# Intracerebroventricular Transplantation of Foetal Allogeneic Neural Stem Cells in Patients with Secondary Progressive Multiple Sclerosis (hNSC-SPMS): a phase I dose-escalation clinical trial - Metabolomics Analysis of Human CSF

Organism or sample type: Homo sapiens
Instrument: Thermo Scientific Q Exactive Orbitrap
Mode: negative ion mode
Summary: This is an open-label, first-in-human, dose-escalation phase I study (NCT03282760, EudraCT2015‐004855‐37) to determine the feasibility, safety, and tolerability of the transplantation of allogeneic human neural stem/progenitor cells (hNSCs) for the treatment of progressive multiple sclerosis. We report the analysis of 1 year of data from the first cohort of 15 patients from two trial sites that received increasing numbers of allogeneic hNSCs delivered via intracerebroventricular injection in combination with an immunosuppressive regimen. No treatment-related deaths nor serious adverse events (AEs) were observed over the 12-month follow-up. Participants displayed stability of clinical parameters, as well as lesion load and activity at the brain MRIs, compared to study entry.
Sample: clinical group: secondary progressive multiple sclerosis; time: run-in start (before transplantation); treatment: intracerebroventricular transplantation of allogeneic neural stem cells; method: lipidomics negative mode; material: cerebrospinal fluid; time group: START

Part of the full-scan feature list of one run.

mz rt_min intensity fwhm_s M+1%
304.167 0.06 8.9e3 4 -
162.019 0.06 7.8e3 4 -
329.022 0.07 8.8e3 4 -
200.093 0.08 9.7e3 6 -
272.141 0.08 8.2e3 5 -
237.144 0.08 7.4e3 2 -
154.106 0.08 7.3e3 2 -
300.026 0.09 9.4e3 5 -
230.130 0.09 9.3e3 4 -
172.087 0.09 8.4e3 4 -
250.145 0.10 1.5e4 3 -
466.111 0.10 1.3e4 5 -
596.100 0.10 1.1e4 5 -
229.144 0.10 1.1e4 6 -
673.099 0.10 1.0e4 3 -
194.981 0.10 9.3e3 4 -
743.140 0.10 9.5e4 6 -
521.083 0.10 5.6e4 5 48
233.155 0.10 5.0e4 4 -
150.001 0.10 1.6e4 5 -
257.176 0.10 1.2e4 4 -
581.105 0.10 1.2e4 6 -
316.075 0.10 1.0e4 3 -
201.113 0.10 1.0e4 4 -
597.100 0.10 1.0e4 3 -
226.029 0.10 9.6e3 2 -
596.123 0.11 1.3e4 4 -
524.136 0.11 1.1e4 5 -
230.093 0.11 1.0e4 4 -
197.154 0.11 8.7e3 2 -
208.098 0.12 9.3e3 4 -
215.129 0.12 8.6e3 4 -
191.107 0.13 1.4e4 4 -
192.102 0.13 1.2e4 5 -
276.136 0.13 1.1e4 6 -
159.102 0.13 1.0e4 3 -
655.160 0.13 9.7e3 4 -
194.118 0.13 9.4e3 6 -
260.818 0.13 8.9e3 2 -
357.014 0.13 8.4e3 3 -
282.183 0.13 7.9e3 5 -
672.100 0.13 1.2e4 3 -
239.202 0.13 9.6e3 4 -
216.089 0.13 9.3e3 3 -
191.101 0.13 9.2e3 2 -
263.140 0.13 8.9e3 2 -
746.140 0.14 2.4e4 5 -
299.151 0.14 9.2e3 6 -
195.051 0.20 1.1e5 6 -
316.987 0.24 1.1e5 10 -
450.753 0.24 1.1e5 6 -
213.001 0.24 1.1e5 9 -
544.623 0.24 1.1e5 5 -
482.670 0.24 1.0e5 6 -
374.946 0.24 1.0e5 5 -
632.643 0.27 1.1e5 5 -
286.945 0.27 1.1e5 5 -
710.735 0.27 1.1e5 5 -
572.113 0.27 1.0e5 7 -
524.840 0.27 1.0e5 6 -
506.938 0.27 1.0e5 9 -
554.718 0.27 1.0e5 6 -
794.734 0.27 1.0e5 5 -
636.722 0.27 9.9e4 8 -
506.715 0.27 9.5e4 6 -
500.795 0.27 9.3e4 5 -
280.827 0.27 9.3e4 5 -
320.884 0.27 9.1e4 5 -
308.794 0.27 8.9e4 6 -
424.986 0.27 8.3e4 9 -
818.780 0.27 8.2e4 6 -
704.776 0.29 1.1e5 6 -
762.818 0.29 1.1e5 8 -
656.687 0.29 1.1e5 5 -
332.839 0.29 1.1e5 6 -
682.814 0.29 1.1e5 8 -
310.990 0.29 1.1e5 6 -
470.802 0.29 1.1e5 5 -
570.932 0.29 1.0e5 9 -
564.814 0.29 1.0e5 8 -
546.887 0.29 1.0e5 6 -
412.844 0.29 9.8e4 5 -
578.764 0.29 9.7e4 6 -
736.694 0.29 9.7e4 6 -
516.725 0.29 9.6e4 6 -
456.769 0.29 9.1e4 5 -
367.027 0.29 8.1e4 11 -
474.996 0.29 7.6e4 5 -
391.072 0.31 1.0e5 7 -
808.910 0.31 1.0e5 9 -
389.010 0.31 7.5e4 9 -
806.912 0.33 1.1e5 10 -
544.851 0.33 1.1e5 5 -
808.827 0.33 1.0e5 9 -
253.031 0.33 1.0e5 5 -
413.054 0.33 9.7e4 6 -
164.071 0.33 9.6e4 5 -
350.964 0.33 9.4e4 11 -
249.047 0.33 8.9e4 6 -
600.921 0.33 8.9e4 6 -
473.075 0.33 8.8e4 5 -
240.965 0.33 8.3e4 6 -
309.069 0.33 7.0e4 10 -
306.956 0.33 6.8e4 8 -
592.940 0.35 1.1e5 5 -
648.985 0.35 1.1e5 5 -
649.010 0.35 1.1e5 6 -
568.978 0.35 1.1e5 5 -
912.877 0.35 1.1e5 5 -
460.959 0.35 1.1e5 7 -
796.878 0.35 1.0e5 4 -
774.996 0.35 1.0e5 6 -
163.060 0.35 1.0e5 5 -
378.956 0.35 9.9e4 6 -
732.901 0.35 9.4e4 4 -
402.891 0.35 8.6e4 6 -
676.896 0.35 8.5e4 4 -
486.892 0.35 8.0e4 4 -
542.878 0.35 7.9e4 5 -
624.883 0.35 7.3e4 4 -
594.893 0.35 6.8e4 7 -
512.889 0.35 6.7e4 5 -
758.899 0.35 5.8e4 6 -
555.078 0.35 5.7e4 6 -
320.997 0.37 1.1e5 6 -
820.922 0.37 1.1e5 4 -
262.929 0.37 9.8e4 5 -
730.931 0.37 9.5e4 4 -
674.943 0.37 9.1e4 5 -
714.874 0.37 9.1e4 3 -
676.979 0.37 8.8e4 5 -
984.928 0.37 8.7e4 4 -
754.977 0.37 8.6e4 5 -
484.920 0.37 8.5e4 4 -
731.012 0.37 8.5e4 3 -
782.944 0.37 8.3e4 4 -
860.996 0.37 7.8e4 4 -
454.931 0.37 7.7e4 6 -
524.996 0.37 7.2e4 5 -
470.962 0.37 7.1e4 8 -
510.936 0.37 6.8e4 6 -
428.933 0.37 4.8e4 4 -
372.928 0.39 1.0e5 8 -
762.962 0.39 9.9e4 4 -
806.988 0.39 9.5e4 5 -
426.962 0.39 9.4e4 6 -
442.993 0.39 9.2e4 6 -
204.970 0.39 8.4e4 4 -
600.971 0.39 7.6e4 5 -
224.934 0.39 7.2e4 6 -
434.949 0.39 7.0e4 5 -
195.113 0.39 6.1e4 116 -
360.990 0.39 6.0e4 6 -
630.960 0.39 5.7e4 5 -
290.925 0.39 5.1e4 7 -
208.109 0.39 5.0e4 49 -
576.927 0.39 4.5e4 4 -
220.109 0.39 4.5e4 47 -
205.109 0.39 4.2e4 45 -
494.923 0.39 4.1e4 4 -
227.041 0.40 1.0e5 6 -
495.008 0.40 1.0e5 7 -
518.968 0.40 7.7e4 4 -
236.140 0.40 6.4e4 69 -
227.101 0.40 6.1e4 11 -
344.958 0.40 6.1e4 4 -
682.974 0.40 5.9e4 4 -
436.965 0.40 5.6e4 3 -
836.982 0.40 4.8e4 2 -
410.905 0.40 3.8e4 2 -
224.140 0.40 3.8e4 67 -
658.930 0.40 3.6e4 2 -
301.006 0.40 3.6e4 15 -
231.125 0.40 3.3e4 42 -
191.093 0.40 3.1e4 45 -
147.055 0.40 2.9e4 56 -
232.965 0.41 7.3e4 5 -
229.109 0.41 3.6e4 43 -
634.999 0.41 3.4e4 4 -
262.955 0.41 3.2e4 2 -
405.024 0.41 2.6e4 4 -
145.097 0.42 5.8e4 14 -
552.999 0.42 3.5e4 4 -
354.961 0.42 3.2e4 3 -
171.067 0.42 3.0e4 36 -
365.032 0.43 1.1e5 16 -
447.035 0.43 1.0e5 12 28
224.032 0.43 8.8e4 8 -
190.098 0.43 7.7e4 80 -
182.093 0.43 3.6e4 44 -
282.958 0.43 3.5e4 9 -
358.995 0.43 3.4e4 14 -
174.066 0.43 3.3e4 50 -
232.109 0.43 2.9e4 51 -
337.236 0.43 2.7e4 10 -
213.124 0.43 2.2e4 41 -
164.082 0.43 9.3e4 54 -
181.098 0.43 7.4e4 113 -
242.176 0.43 6.6e4 5 -
167.082 0.43 6.5e4 44 -
152.082 0.43 2.4e4 57 -
219.125 0.43 2.3e4 48 -
140.840 0.43 2.2e4 2 -
259.121 0.43 2.1e4 10 -
255.108 0.44 4.4e4 10 -
165.066 0.44 4.3e4 57 -
529.038 0.44 3.9e4 7 -
151.050 0.44 3.7e4 65 -
247.120 0.44 2.5e4 40 -
237.124 0.44 2.4e4 50 -
273.136 0.44 2.0e4 53 -
237.136 0.44 2.0e4 41 -
251.151 0.44 1.6e4 38 -
222.124 0.45 6.2e4 97 -
173.104 0.45 5.2e4 13 -
188.082 0.45 4.7e4 57 -
284.030 0.45 2.8e4 21 -
189.078 0.45 2.4e4 50 -
287.152 0.45 2.2e4 48 -
264.136 0.45 2.2e4 41 -
179.101 0.45 1.7e4 53 -
543.120 0.45 1.6e4 9 -
179.082 0.45 4.3e4 67 -
203.093 0.45 3.8e4 46 -
148.051 0.45 3.4e4 49 -
285.026 0.45 2.4e4 19 -
233.104 0.45 1.8e4 32 -
221.104 0.45 1.8e4 36 -
147.067 0.45 1.8e4 37 -
367.029 0.45 1.7e4 9 -
227.004 0.45 1.7e4 10 -
185.082 0.45 1.7e4 47 -
135.055 0.46 2.6e4 61 -
223.109 0.46 2.5e4 41 -
176.980 0.46 2.4e4 7 -
340.987 0.46 1.6e4 6 -
193.109 0.47 2.3e4 41 -
292.167 0.47 1.5e4 39 -
146.071 0.47 3.0e4 43 -
366.034 0.47 2.3e4 12 -
258.984 0.47 1.7e4 5 -
168.077 0.48 1.8e4 51 -
278.151 0.48 1.8e4 53 -
244.120 0.48 1.5e4 38 -
178.978 0.48 1.3e4 4 -
671.099 0.48 1.1e4 3 -
176.082 0.49 6.9e4 61 -
246.125 0.49 3.1e4 42 -
192.077 0.49 2.7e4 46 -
159.055 0.49 1.4e4 38 -
230.105 0.49 1.3e4 4 -
207.088 0.49 1.2e4 37 -
279.172 0.49 1.2e4 4 -
291.147 0.49 1.1e4 6 -
140.071 0.50 6.7e4 47 -
194.093 0.50 4.1e4 43 -
154.098 0.50 2.6e4 41 -
214.098 0.50 1.8e4 40 -
201.078 0.50 1.4e4 39 -
170.093 0.50 1.4e4 37 -
212.104 0.51 2.6e4 59 -
152.967 0.51 2.0e4 10 -
134.035 0.51 1.8e4 48 -
200.082 0.51 1.7e4 39 -
138.019 0.51 1.6e4 6 -
240.135 0.51 1.5e4 39 -
156.102 0.51 1.2e4 14 -
214.189 0.51 1.1e4 11 -
307.932 0.51 1.3e4 4 -
239.140 0.52 3.0e4 51 -
351.016 0.52 2.4e4 24 -
433.019 0.52 2.3e4 21 -
324.925 0.52 2.3e4 8 -
323.927 0.52 2.3e4 7 -
310.931 0.52 2.1e4 7 -
308.931 0.52 1.7e4 3 -
322.926 0.52 1.3e4 3 -
163.087 0.53 6.9e4 47 -
150.988 0.53 5.3e4 7 -
209.067 0.53 3.9e4 10 -
242.038 0.53 2.5e4 9 -
320.927 0.53 1.7e4 5 -
325.927 0.53 1.4e4 3 -
184.108 0.53 1.4e4 46 -
305.162 0.53 1.2e4 36 -
138.066 0.53 1.2e4 46 -
178.972 0.53 1.2e4 17 -
168.999 0.53 1.1e4 8 -
225.062 0.54 6.2e4 9 -
305.031 0.54 3.8e4 7 -
326.926 0.54 2.9e4 6 -
131.081 0.54 1.2e4 8 -
168.036 0.54 1.2e4 3 -
137.035 0.54 1.0e4 33 -
229.119 0.54 9.4e3 2 -
247.031 0.54 1.5e4 5 -
286.934 0.54 1.5e4 26 -
276.136 0.54 1.2e4 34 -
258.136 0.54 1.1e4 7 -
243.036 0.55 1.9e4 9 -
224.129 0.55 1.6e4 37 -
227.022 0.55 1.5e4 19 -
167.090 0.55 8.9e3 5 -
328.929 0.56 1.1e4 3 -
272.141 0.56 1.0e4 3 -
181.035 0.56 2.9e4 13 -
176.092 0.56 1.3e4 7 -
178.087 0.56 1.1e4 4 -
268.167 0.57 1.3e4 34 -
746.139 0.57 1.1e4 7 -
221.093 0.57 8.5e3 3 -
269.013 0.58 3.6e4 62 -
265.167 0.58 1.0e4 7 -
163.050 0.58 8.9e3 4 -
133.040 0.58 2.1e4 52 -
224.104 0.58 1.3e4 37 -
374.046 0.58 1.0e4 9 -
710.969 0.59 8.9e3 3 -
320.198 0.59 8.3e3 5 -
256.120 0.60 1.2e4 29 -
431.124 0.60 1.1e4 8 -
262.120 0.60 9.1e3 5 -
194.118 0.60 1.0e4 17 -
174.001 0.60 1.0e4 5 -
628.965 0.60 9.9e3 5 -
256.130 0.60 8.9e3 11 -
200.940 0.61 9.9e3 8 -
142.050 0.61 9.7e3 8 -
189.124 0.62 1.0e4 5 -
237.149 0.62 9.9e3 3 -
293.162 0.62 9.4e3 8 -
178.061 0.63 1.7e4 49 -
290.151 0.63 1.1e4 27 -
197.154 0.63 9.6e3 3 -
142.086 0.65 9.6e3 5 -
187.108 0.65 9.2e3 6 -
175.062 0.65 1.8e4 40 -
158.071 0.65 1.2e4 37 -
263.140 0.65 1.1e4 6 -
186.067 0.65 8.3e3 7 -
204.940 0.66 2.4e4 43 -
244.155 0.66 8.0e3 4 -
259.083 0.66 7.8e3 2 -
221.067 0.66 7.4e3 4 -
242.140 0.67 1.1e4 31 -
246.136 0.67 9.8e3 11 -
466.112 0.67 8.6e3 2 -
159.893 0.67 1.1e5 42 -
149.071 0.67 7.7e4 64 -
131.035 0.67 1.4e4 31 -
149.060 0.67 1.0e4 11 -
233.155 0.67 9.4e3 3 -
164.090 0.67 8.5e3 4 -
176.092 0.68 1.4e4 32 -
294.146 0.68 9.9e3 5 -
212.093 0.68 6.9e3 3 -
222.088 0.69 1.0e4 24 -
211.134 0.69 9.3e3 11 -
291.147 0.70 9.9e3 19 -
242.104 0.70 9.8e3 8 -
307.178 0.70 9.5e3 3 -
253.120 0.70 9.3e3 14 -
170.072 0.70 8.8e3 23 -
251.115 0.70 8.7e3 5 -
134.060 0.70 7.8e3 4 -
204.903 0.71 3.6e4 49 -
160.087 0.71 1.2e4 36 -
262.120 0.71 1.1e4 18 -
279.172 0.71 1.1e4 10 -
276.172 0.71 1.1e4 11 -
194.883 0.71 9.3e3 7 -
304.167 0.71 9.1e3 13 -
288.147 0.72 1.0e4 12 -
156.894 0.72 1.0e5 53 -
142.040 0.72 1.0e4 18 -
210.088 0.72 9.4e3 4 -
194.082 0.72 9.3e3 23 -
215.140 0.72 8.9e3 13 -
186.077 0.72 8.4e3 10 -
226.120 0.73 1.7e4 39 -
214.189 0.73 1.1e4 3 -
182.118 0.73 1.0e4 11 -
237.144 0.73 7.5e3 4 -
382.956 0.74 1.2e4 23 -
232.965 0.74 9.7e3 13 -
257.176 0.74 9.0e3 7 -
264.952 0.74 2.7e4 53 -
186.067 0.74 1.0e4 3 -
136.051 0.76 2.0e4 40 -
296.162 0.76 1.1e4 29 -
219.088 0.76 1.1e4 30 -
265.131 0.76 1.0e4 23 -
285.136 0.76 9.4e3 3 -
187.062 0.76 9.3e3 14 -
230.093 0.76 8.6e3 9 -
197.118 0.76 7.9e3 8 -
279.147 0.77 1.2e4 16 -
198.059 0.77 3.3e4 16 -
244.109 0.78 1.1e4 15 -
232.120 0.78 1.0e4 16 -
